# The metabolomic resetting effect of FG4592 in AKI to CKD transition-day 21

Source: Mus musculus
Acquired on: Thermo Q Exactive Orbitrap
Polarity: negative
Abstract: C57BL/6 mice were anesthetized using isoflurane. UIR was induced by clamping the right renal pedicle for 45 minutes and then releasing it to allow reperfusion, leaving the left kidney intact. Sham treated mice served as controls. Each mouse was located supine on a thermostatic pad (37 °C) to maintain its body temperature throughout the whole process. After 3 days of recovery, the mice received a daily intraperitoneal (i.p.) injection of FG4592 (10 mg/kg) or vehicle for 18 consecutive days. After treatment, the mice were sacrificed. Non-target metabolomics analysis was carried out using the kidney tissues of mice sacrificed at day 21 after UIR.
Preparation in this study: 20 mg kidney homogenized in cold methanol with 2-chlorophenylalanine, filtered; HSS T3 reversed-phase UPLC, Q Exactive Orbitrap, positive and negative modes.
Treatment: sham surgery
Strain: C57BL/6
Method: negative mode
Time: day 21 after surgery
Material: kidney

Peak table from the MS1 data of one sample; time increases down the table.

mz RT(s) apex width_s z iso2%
102.018 684 1.3e5 443 - -
141.029 684 1.1e5 43 - -
248.080 684 1.1e5 10 2 -
201.802 684 8.1e4 5 - -
311.071 684 7.3e4 5 - -
613.204 684 6.3e4 3 - -
528.213 684 5.2e4 3 - -
297.244 684 5.1e4 23 - -
497.169 684 4.1e4 8 - -
134.035 684 4.0e4 22 - -
187.051 684 3.2e4 8 - -
210.077 684 3.2e4 7 - -
88.039 685 3.1e5 36 - -
353.038 685 2.8e5 4 - -
124.003 685 1.2e5 38 - -
427.078 685 9.2e4 6 - -
507.232 685 9.1e4 3 - -
316.891 685 8.4e4 10 - -
297.824 685 6.3e4 3 - -
286.081 685 4.6e4 9 - -
621.336 685 3.9e4 4 - -
628.259 686 5.8e5 3 2 -
130.050 686 2.9e5 527 - -
381.196 686 9.3e4 9 - -
95.950 686 4.4e4 5 - -
167.045 686 4.4e4 30 - -
162.838 686 3.6e4 9 - -
362.202 687 3.7e5 12 1 -
335.027 687 2.1e5 9 - -
323.224 687 1.3e5 10 - -
394.228 687 1.2e5 6 - -
395.212 687 1.1e5 7 - -
392.212 687 9.9e4 9 - -
171.946 687 9.7e4 38 - -
117.054 687 8.5e4 38 - -
149.023 687 7.5e4 146 - -
229.181 687 6.5e4 6 - -
123.027 687 4.1e4 38 - -
387.116 687 3.9e4 10 - -
158.081 689 5.8e5 134 1 -
621.250 689 5.7e5 6 2 -
117.018 689 3.7e5 173 - -
619.254 689 2.4e5 6 - -
113.023 689 1.9e5 416 - -
367.248 689 1.9e5 6 - -
381.233 689 1.5e5 8 - -
436.239 689 1.4e5 9 - -
466.285 689 1.2e5 10 1 -
92.672 689 1.1e5 8 - -
442.227 689 1.1e5 8 - -
450.291 689 1.1e5 10 - -
123.007 689 1.1e5 80 - -
439.238 689 7.6e4 6 - -
427.237 689 4.7e4 6 - -
196.061 689 3.2e4 11 - -
444.244 690 6.0e5 6 1 -
91.805 690 4.0e5 6 - -
378.232 690 3.1e5 6 - -
465.148 690 2.5e5 6 - -
150.049 690 4.6e4 38 - -
241.181 690 4.3e4 12 - -
216.853 692 5.6e5 11 - -
124.039 692 4.0e5 273 - -
435.204 692 3.5e5 8 - -
294.831 692 1.5e5 6 - -
385.224 694 9.2e5 6 - -
197.807 694 7.0e5 8 - -
195.810 694 5.6e5 6 - -
167.836 694 3.3e5 11 - -
171.831 694 1.9e5 31 - -
165.055 694 1.5e5 9 - -
163.014 694 3.5e4 24 - -
540.332 695 4.3e5 11 - -
132.899 695 3.8e5 9 - -
137.891 695 2.8e5 38 - -
153.867 695 2.1e5 8 - -
132.867 695 2.0e5 9 - -
350.201 695 1.5e5 9 - -
118.898 695 1.2e5 6 - -
257.819 695 1.2e5 6 - -
277.145 695 1.1e5 11 - -
161.913 695 1.1e5 6 - -
213.879 695 8.8e4 6 - -
93.008 695 8.6e4 6 - -
202.965 695 7.5e4 6 - -
398.201 695 6.5e4 18 - -
125.899 695 5.2e4 9 - -
199.097 695 4.4e4 38 - -
112.003 695 4.2e4 8 - -
113.925 695 3.4e4 6 - -
446.259 697 8.5e5 8 1 -
143.921 697 7.3e4 36 - -
479.299 697 6.7e4 6 - -
118.964 697 5.5e4 15 - -
128.958 697 5.2e4 12 - -
269.213 697 4.5e4 36 - -
160.975 697 3.2e4 8 - -
388.217 698 2.2e5 19 - -
418.228 698 1.3e5 23 - -
329.234 698 1.2e5 19 - -
287.223 698 1.1e5 11 - -
353.234 698 7.8e4 20 - -
251.166 698 6.1e4 8 - -
133.013 698 5.5e4 12 - -
153.066 698 4.6e4 5 - -
444.243 700 6.3e5 6 1 -
409.227 700 2.7e5 14 - -
425.259 700 1.5e5 12 - -
351.221 700 1.2e5 15 - -
374.201 700 1.0e5 15 - -
155.067 701 7.6e5 6 - -
155.192 701 5.2e5 6 - -
400.217 701 1.5e5 8 - -
468.243 703 8.3e5 6 - -
336.186 703 7.4e5 6 - -
92.673 703 1.4e5 6 - -
432.244 703 1.3e5 37 - -
337.206 704 7.1e5 6 1 -
383.212 704 6.7e5 6 - -
437.278 704 5.4e5 14 - -
469.285 704 5.2e5 6 - -
406.227 704 3.1e5 12 - -
215.165 704 1.8e5 8 - -
96.959 704 7.0e4 11 - -
395.248 704 5.4e4 11 - -
195.905 706 7.7e5 9 - -
408.243 706 5.9e5 8 1 -
379.217 706 5.0e5 8 - -
148.043 706 3.7e5 8 - -
323.022 706 2.0e5 17 - -
466.285 706 2.0e5 12 - -
394.227 706 1.7e5 16 - -
442.228 706 1.3e5 16 1 -
395.212 706 1.1e5 12 - -
209.085 706 6.8e4 34 - -
163.050 706 4.2e4 16 - -
216.853 707 7.7e5 9 - -
612.264 707 6.5e5 6 2 -
393.233 707 5.4e5 6 - -
450.291 707 4.7e5 9 1 -
152.034 707 3.1e5 11 - -
421.247 707 3.0e5 16 - -
192.911 707 2.4e5 12 - -
283.069 707 1.9e5 6 - -
217.854 707 1.7e5 9 - -
196.903 707 1.7e5 8 - -
480.301 707 1.2e5 46 - -
462.291 707 9.6e4 8 - -
462.255 707 9.2e4 8 - -
325.018 707 7.6e4 8 - -
423.243 707 6.9e4 14 - -
196.894 707 5.1e4 11 - -
433.247 707 3.8e4 14 - -
229.144 707 3.7e4 11 - -
110.035 707 3.6e4 32 - -
125.042 707 3.2e4 14 - -
447.136 709 8.4e5 6 1 -
444.244 709 7.7e5 6 1 -
115.919 709 7.6e5 16 - -
293.177 709 5.1e5 11 1 -
396.243 709 4.6e5 6 - -
272.884 709 3.2e5 8 - -
481.158 709 3.2e5 8 - -
470.259 709 2.4e5 6 - -
251.166 709 2.1e5 8 - -
294.832 709 1.4e5 8 - -
359.085 709 1.1e5 8 - -
214.859 709 8.0e4 6 - -
438.282 709 6.7e4 11 - -
273.884 709 6.1e4 8 - -
458.259 709 5.8e4 8 - -
305.097 709 5.5e4 22 - -
422.223 709 4.6e4 14 - -
139.050 709 4.1e4 37 - -
353.201 709 4.1e4 9 - -
96.968 709 4.0e4 14 - -
188.092 709 3.7e4 15 - -
135.894 711 8.5e5 9 1 -
136.998 711 4.2e5 11 1 -
392.212 711 1.9e5 11 - -
274.094 711 1.7e5 17 - -
253.181 711 1.4e5 9 - -
438.270 711 1.1e5 11 - -
213.879 711 8.5e4 18 - -
500.059 711 7.1e4 11 - -
182.045 711 5.8e4 34 - -
159.102 711 5.3e4 43 - -
158.045 711 5.0e4 51 - -
138.029 711 4.8e4 62 - -
394.264 711 4.1e4 8 - -
161.023 711 3.8e4 9 - -
206.082 711 3.8e4 15 - -
154.946 711 3.7e4 23 - -
142.050 712 4.9e5 31 - -
135.970 712 4.3e5 11 - -
169.833 712 3.2e5 31 - -
177.902 712 1.1e5 20 - -
126.904 712 9.3e4 26 - -
165.018 712 7.6e4 23 - -
171.946 712 7.1e4 20 - -
